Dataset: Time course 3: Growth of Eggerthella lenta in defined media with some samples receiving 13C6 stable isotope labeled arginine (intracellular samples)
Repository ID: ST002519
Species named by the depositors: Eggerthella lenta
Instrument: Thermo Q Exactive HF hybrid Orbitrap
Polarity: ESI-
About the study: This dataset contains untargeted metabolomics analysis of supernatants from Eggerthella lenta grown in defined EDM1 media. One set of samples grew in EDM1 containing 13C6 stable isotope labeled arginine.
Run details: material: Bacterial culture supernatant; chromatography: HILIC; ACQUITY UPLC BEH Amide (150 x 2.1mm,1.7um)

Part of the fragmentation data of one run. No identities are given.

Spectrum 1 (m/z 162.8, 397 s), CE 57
strong (>30%): 162.8
weak (<5%): 104.9 162.8 162.9

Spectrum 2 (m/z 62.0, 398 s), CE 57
strong (>30%): 62.0

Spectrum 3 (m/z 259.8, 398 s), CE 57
strong (>30%): 221.8 223.8
medium (5-30%): 184.9 186.9 202.9 204.9 259.8
weak (<5%): 183.9

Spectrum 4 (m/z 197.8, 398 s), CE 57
strong (>30%): 160.8 162.8 197.8
medium (5-30%): 62.0 141.9
weak (<5%): 153.9 197.9

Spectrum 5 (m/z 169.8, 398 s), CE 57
strong (>30%): 132.9 134.9
medium (5-30%): 126.9 169.8

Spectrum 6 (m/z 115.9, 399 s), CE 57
strong (>30%): 99.9
medium (5-30%): 72.0 73.0 98.0 99.0 115.9 116.0 116.1
weak (<5%): 61.6 63.8 67.0 70.0 88.0 89.0 104.9 116.0

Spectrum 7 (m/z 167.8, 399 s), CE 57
strong (>30%): 132.9
medium (5-30%): 167.8
weak (<5%): 122.9

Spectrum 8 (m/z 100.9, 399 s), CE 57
strong (>30%): 99.9
weak (<5%): 99.9 100.9 100.9 100.9 100.9 101.0

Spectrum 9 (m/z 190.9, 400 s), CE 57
strong (>30%): 102.9 146.9
medium (5-30%): 62.0 87.9 103.9 123.9 144.9 145.9 163.9
weak (<5%): 105.9 106.9 146.9 162.9 162.9

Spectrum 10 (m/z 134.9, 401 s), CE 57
strong (>30%): 134.9 134.9
medium (5-30%): 99.9
weak (<5%): 100.9 134.8 134.9 134.9

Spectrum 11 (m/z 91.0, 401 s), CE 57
strong (>30%): 53.7 55.5 55.6 56.4 56.5 57.2 58.0 60.1 63.1 65.0 68.0 70.1 73.6 74.7 75.2 75.5 75.8 78.0 80.9 81.2 81.5 82.0 82.9 84.7

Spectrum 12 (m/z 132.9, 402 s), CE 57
strong (>30%): 132.9
medium (5-30%): 115.9 132.9
weak (<5%): 61.6 68.6 69.2 87.4 97.9 132.8 133.1

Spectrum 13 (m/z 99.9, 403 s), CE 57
strong (>30%): 99.9
weak (<5%): 99.9

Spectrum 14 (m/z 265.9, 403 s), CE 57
strong (>30%): 219.8
medium (5-30%): 181.9 184.9 202.9 247.9
weak (<5%): 99.9 177.9 183.9 201.9 219.8 219.9 220.9

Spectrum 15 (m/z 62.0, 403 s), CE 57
strong (>30%): 62.0

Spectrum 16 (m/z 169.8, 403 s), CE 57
strong (>30%): 132.9 134.9
medium (5-30%): 169.8
weak (<5%): 126.9

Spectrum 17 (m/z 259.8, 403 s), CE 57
strong (>30%): 221.8 223.8
medium (5-30%): 184.9 186.9 202.9 204.9 259.8
weak (<5%): 183.9

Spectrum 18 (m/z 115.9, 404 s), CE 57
strong (>30%): 99.9 115.9
medium (5-30%): 72.0 73.0 73.2 98.0 116.0 116.1
weak (<5%): 88.4 89.0 116.0

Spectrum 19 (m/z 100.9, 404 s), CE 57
strong (>30%): 99.9
weak (<5%): 100.9 100.9

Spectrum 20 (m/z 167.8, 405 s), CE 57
strong (>30%): 132.9
medium (5-30%): 167.8

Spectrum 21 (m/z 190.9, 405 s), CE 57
strong (>30%): 102.9 146.9
medium (5-30%): 62.0 87.9 103.9 123.9
weak (<5%): 65.8 84.0 105.9 144.9 145.9 146.9 146.9 163.2

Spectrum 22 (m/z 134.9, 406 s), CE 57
strong (>30%): 134.9
medium (5-30%): 99.9 134.9
weak (<5%): 100.9 134.9

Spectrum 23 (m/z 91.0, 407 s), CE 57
strong (>30%): 84.0 88.8

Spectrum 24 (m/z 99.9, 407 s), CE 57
strong (>30%): 99.9
weak (<5%): 99.9

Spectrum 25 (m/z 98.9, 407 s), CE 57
strong (>30%): 75.8 87.4 98.9
medium (5-30%): 63.4

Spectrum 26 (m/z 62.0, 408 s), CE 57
strong (>30%): 62.0

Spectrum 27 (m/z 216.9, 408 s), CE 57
strong (>30%): 99.9 116.9 199.9 216.9
medium (5-30%): 62.0 100.9 170.9 178.9
weak (<5%): 99.9 116.9 117.9 159.9 179.9 199.9 200.9

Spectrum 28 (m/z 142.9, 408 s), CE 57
strong (>30%): 113.9
medium (5-30%): 57.1 60.3 78.6 79.0 89.1 97.9 99.9 138.2

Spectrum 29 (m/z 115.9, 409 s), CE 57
strong (>30%): 99.9 115.9
medium (5-30%): 73.0
weak (<5%): 66.7

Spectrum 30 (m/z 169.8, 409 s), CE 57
strong (>30%): 132.9 134.9
medium (5-30%): 169.8
weak (<5%): 126.9 134.8

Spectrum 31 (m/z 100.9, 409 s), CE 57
strong (>30%): 100.9 100.9
medium (5-30%): 84.0

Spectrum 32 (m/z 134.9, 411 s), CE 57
strong (>30%): 134.9
medium (5-30%): 99.9 134.9
weak (<5%): 100.9 134.9

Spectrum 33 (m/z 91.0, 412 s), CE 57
strong (>30%): 52.9 57.1 58.3 71.4 87.2 91.0

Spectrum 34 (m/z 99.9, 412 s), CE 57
strong (>30%): 99.9
weak (<5%): 99.9

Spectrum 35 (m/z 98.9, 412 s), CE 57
strong (>30%): 53.5 75.8 98.9

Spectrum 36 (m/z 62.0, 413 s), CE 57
strong (>30%): 62.0

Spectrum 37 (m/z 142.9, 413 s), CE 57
strong (>30%): 113.9
medium (5-30%): 83.9 97.2 97.9 99.9 121.8

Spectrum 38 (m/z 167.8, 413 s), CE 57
strong (>30%): 132.9
medium (5-30%): 167.8

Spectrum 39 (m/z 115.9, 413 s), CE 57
strong (>30%): 99.9 115.9
medium (5-30%): 72.0 73.0 98.0
weak (<5%): 52.8 75.8 90.6

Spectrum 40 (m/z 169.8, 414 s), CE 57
strong (>30%): 132.9 134.9
medium (5-30%): 169.8
weak (<5%): 126.9
